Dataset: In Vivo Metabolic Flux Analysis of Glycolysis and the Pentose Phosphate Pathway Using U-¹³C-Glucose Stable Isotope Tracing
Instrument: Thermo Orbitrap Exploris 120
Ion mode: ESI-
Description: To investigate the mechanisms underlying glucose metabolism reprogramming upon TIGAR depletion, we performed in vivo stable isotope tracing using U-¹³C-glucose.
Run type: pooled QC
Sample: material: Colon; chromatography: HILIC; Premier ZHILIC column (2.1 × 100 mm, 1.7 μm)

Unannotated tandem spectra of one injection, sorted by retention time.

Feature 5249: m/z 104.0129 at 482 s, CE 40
strong (>30%): 104.0129
medium (5-30%): 59.8942
weak (<5%): 90.6782

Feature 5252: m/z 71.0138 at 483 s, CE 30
strong (>30%): 71.0140
medium (5-30%): 52.8235

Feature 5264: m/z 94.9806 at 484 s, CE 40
strong (>30%): 76.9701 94.9807

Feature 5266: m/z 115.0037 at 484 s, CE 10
strong (>30%): 71.0137 115.0039

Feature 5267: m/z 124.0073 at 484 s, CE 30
strong (>30%): 124.0072
medium (5-30%): 79.9576 94.0303

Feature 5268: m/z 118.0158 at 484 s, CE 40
strong (>30%): 90.0097 100.9260 118.0159
medium (5-30%): 66.0099 74.0246
weak (<5%): 58.0494 103.9053

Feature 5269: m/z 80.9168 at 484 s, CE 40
strong (>30%): 80.9169
weak (<5%): 63.5390

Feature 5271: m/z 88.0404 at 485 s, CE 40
strong (>30%): 88.0404
medium (5-30%): 55.8122
weak (<5%): 51.7021 63.7551

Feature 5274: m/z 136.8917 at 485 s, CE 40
strong (>30%): 136.8919
medium (5-30%): 93.0463
weak (<5%): 135.0190

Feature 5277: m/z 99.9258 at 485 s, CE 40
strong (>30%): 99.9257
medium (5-30%): 55.8866 56.4018 84.2410

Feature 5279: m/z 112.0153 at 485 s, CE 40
strong (>30%): 68.0018 112.0154

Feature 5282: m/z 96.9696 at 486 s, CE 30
strong (>30%): 78.9590 96.9697
medium (5-30%): 58.0428

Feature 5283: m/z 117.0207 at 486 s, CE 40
strong (>30%): 99.9258
medium (5-30%): 117.0207

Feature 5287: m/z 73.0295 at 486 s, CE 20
strong (>30%): 57.1517 63.6109

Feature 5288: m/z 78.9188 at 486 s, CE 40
strong (>30%): 78.9189
medium (5-30%): 67.3568

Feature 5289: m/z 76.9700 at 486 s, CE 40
strong (>30%): 76.9701
medium (5-30%): 50.9255 51.9354 54.6423

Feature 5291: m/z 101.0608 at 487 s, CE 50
strong (>30%): 100.9465 101.0606
medium (5-30%): 101.0241

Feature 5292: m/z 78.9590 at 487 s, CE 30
strong (>30%): 78.9592
medium (5-30%): 61.7917 64.3193 74.7708

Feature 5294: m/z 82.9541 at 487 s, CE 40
strong (>30%): 82.9541 83.0249
medium (5-30%): 83.0125

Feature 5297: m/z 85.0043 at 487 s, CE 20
strong (>30%): 57.8430 78.1737

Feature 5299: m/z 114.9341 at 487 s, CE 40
strong (>30%): 114.9342
medium (5-30%): 97.9312
weak (<5%): 61.7123 71.0139 71.6244 88.6473

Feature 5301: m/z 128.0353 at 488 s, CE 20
strong (>30%): 128.0354
weak (<5%): 50.8357 100.0670

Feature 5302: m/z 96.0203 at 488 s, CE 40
strong (>30%): 96.0204

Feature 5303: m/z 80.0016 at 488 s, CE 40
strong (>30%): 80.0017
weak (<5%): 79.7818

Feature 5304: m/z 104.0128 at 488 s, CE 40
strong (>30%): 104.0128
weak (<5%): 76.4222

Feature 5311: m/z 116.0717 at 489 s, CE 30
strong (>30%): 99.9260 116.0720

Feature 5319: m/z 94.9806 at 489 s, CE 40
strong (>30%): 76.9701 94.9808

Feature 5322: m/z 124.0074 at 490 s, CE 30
strong (>30%): 124.0072
medium (5-30%): 76.9854 78.0513 79.9576 99.9094 100.9515

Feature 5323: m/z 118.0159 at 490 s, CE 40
strong (>30%): 90.0098 100.9260 118.0159
medium (5-30%): 66.0099 74.0248
weak (<5%): 72.9587

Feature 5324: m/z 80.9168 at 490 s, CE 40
strong (>30%): 80.9169
medium (5-30%): 62.1342
weak (<5%): 78.0064

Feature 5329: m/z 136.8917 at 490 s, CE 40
strong (>30%): 136.8917
weak (<5%): 93.0350 99.9261 125.9873

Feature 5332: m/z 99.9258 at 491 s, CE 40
strong (>30%): 99.9259
medium (5-30%): 51.4857 68.4928 97.1586

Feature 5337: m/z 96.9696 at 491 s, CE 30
strong (>30%): 78.9591 96.9698
medium (5-30%): 55.0320

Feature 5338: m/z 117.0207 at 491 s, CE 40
strong (>30%): 99.9258
medium (5-30%): 117.0207

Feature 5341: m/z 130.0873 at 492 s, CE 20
strong (>30%): 130.0874
weak (<5%): 115.3508

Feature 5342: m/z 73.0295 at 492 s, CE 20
strong (>30%): 63.1958

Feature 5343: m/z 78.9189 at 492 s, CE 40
strong (>30%): 78.9190
medium (5-30%): 76.6663
weak (<5%): 54.6367

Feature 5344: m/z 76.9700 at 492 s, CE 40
strong (>30%): 76.9701
medium (5-30%): 52.5684

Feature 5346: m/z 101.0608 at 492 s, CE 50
strong (>30%): 101.0608
medium (5-30%): 73.0298 79.0142

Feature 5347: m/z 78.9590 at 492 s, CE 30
strong (>30%): 78.9590
medium (5-30%): 56.1192 56.7102

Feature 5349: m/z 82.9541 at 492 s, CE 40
strong (>30%): 82.9543
medium (5-30%): 50.0487

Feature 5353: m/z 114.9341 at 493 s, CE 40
strong (>30%): 114.9341
medium (5-30%): 97.9312
weak (<5%): 71.0137

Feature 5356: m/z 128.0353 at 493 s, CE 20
strong (>30%): 128.0353
weak (<5%): 51.8218 72.4613 75.7245 76.9750 87.5214 101.4454

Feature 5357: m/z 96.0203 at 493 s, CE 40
strong (>30%): 96.0203
weak (<5%): 55.8410 92.0875

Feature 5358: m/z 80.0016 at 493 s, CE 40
strong (>30%): 80.0016
weak (<5%): 72.1529

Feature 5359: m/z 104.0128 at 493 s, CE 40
strong (>30%): 104.0128
weak (<5%): 75.3202 78.7177 83.7907 84.5233

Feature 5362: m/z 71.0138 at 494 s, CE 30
strong (>30%): 71.0140
medium (5-30%): 68.2727

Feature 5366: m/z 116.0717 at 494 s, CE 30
strong (>30%): 99.9259 116.0719

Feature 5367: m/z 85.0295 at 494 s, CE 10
strong (>30%): 85.0296
medium (5-30%): 57.9935

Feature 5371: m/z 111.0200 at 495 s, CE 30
strong (>30%): 111.0203
medium (5-30%): 83.0139

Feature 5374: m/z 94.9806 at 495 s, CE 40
strong (>30%): 76.9701 94.9807

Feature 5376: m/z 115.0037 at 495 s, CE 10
strong (>30%): 71.0139 115.0038

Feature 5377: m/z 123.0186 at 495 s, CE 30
strong (>30%): 79.9575

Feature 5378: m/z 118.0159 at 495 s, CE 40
strong (>30%): 90.0097 100.9259 118.0159
medium (5-30%): 66.0098 74.0249
weak (<5%): 107.1452

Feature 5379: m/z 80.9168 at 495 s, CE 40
strong (>30%): 80.9168
weak (<5%): 55.8106 67.6138

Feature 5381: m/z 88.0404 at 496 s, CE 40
strong (>30%): 88.0404
medium (5-30%): 65.3688

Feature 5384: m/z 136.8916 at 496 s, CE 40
strong (>30%): 136.8919
medium (5-30%): 79.9574
weak (<5%): 71.4881

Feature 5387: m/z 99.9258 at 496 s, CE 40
strong (>30%): 99.9260
medium (5-30%): 55.9381 57.3003 60.9141 73.1498

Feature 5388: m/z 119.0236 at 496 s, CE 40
strong (>30%): 66.0098 76.9700
medium (5-30%): 60.9751 61.9882 92.0128 93.0208 94.9807 101.0067 101.9240 117.0019
weak (<5%): 67.9577

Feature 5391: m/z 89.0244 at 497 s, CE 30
strong (>30%): 89.0244
weak (<5%): 55.3746 59.7353

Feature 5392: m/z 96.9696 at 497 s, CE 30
strong (>30%): 78.9591 96.9698

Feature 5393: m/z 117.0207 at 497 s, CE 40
strong (>30%): 99.9258
medium (5-30%): 117.0207

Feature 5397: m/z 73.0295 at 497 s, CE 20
strong (>30%): 60.7109

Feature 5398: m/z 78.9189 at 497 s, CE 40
strong (>30%): 78.9189
weak (<5%): 50.2328 53.9313 64.2273 73.7764

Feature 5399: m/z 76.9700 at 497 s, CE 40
strong (>30%): 76.9699
medium (5-30%): 52.0385 64.0900

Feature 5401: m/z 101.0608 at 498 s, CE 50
strong (>30%): 101.0608
medium (5-30%): 52.8916 54.0236

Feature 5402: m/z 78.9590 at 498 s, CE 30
strong (>30%): 78.9591
medium (5-30%): 50.1729 52.4304 57.6200

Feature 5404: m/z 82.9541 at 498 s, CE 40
strong (>30%): 82.9542
medium (5-30%): 65.8529

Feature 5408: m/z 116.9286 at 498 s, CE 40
strong (>30%): 90.0097 100.9260
medium (5-30%): 66.0099
weak (<5%): 83.7486

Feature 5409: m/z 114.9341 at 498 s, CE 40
strong (>30%): 114.9342
medium (5-30%): 97.9314
weak (<5%): 54.0711 71.0141

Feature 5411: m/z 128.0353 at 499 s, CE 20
strong (>30%): 128.0355
weak (<5%): 54.2369 57.0596 68.6034 77.6799 82.2082 99.3855 124.8069

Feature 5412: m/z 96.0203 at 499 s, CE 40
strong (>30%): 96.0204
weak (<5%): 50.9960

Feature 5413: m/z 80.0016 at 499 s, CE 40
strong (>30%): 80.0017
weak (<5%): 76.8396

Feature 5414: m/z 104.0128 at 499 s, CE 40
strong (>30%): 104.0128
medium (5-30%): 52.7095
